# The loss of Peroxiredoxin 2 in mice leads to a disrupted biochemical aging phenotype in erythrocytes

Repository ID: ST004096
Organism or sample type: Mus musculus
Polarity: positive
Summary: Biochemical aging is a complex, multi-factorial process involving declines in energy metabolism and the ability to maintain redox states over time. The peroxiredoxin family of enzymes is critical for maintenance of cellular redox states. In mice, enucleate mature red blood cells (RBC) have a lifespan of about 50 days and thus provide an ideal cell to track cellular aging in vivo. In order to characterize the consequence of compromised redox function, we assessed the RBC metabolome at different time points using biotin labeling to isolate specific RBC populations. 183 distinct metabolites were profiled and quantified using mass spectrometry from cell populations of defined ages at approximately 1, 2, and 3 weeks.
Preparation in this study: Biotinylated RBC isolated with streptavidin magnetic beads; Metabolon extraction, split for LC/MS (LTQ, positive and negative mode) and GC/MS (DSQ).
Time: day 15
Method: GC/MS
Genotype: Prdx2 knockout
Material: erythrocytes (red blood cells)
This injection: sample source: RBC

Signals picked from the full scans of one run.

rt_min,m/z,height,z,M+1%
17.96,146.2,1.5e5,-,-
17.96,339.7,1.3e5,-,-
17.96,97.2,8.0e4,-,-
17.96,95.5,1.0e5,-,-
17.97,340.1,1.6e5,-,-
17.97,103.0,1.0e5,-,-
17.98,279.1,8.6e4,-,-
17.98,115.0,7.5e4,-,-
17.99,190.6,2.6e5,-,-
17.99,145.9,1.3e5,-,-
18.00,357.2,9.7e4,-,-
18.00,324.6,2.0e5,-,-
18.00,399.0,8.7e4,-,-
18.00,315.2,7.9e4,-,-
18.01,264.1,8.1e4,-,-
18.01,132.0,8.5e4,-,-
18.01,196.3,7.5e4,-,-
18.02,266.1,1.2e5,-,-
18.02,401.1,1.1e5,-,-
18.03,343.9,8.7e4,-,-
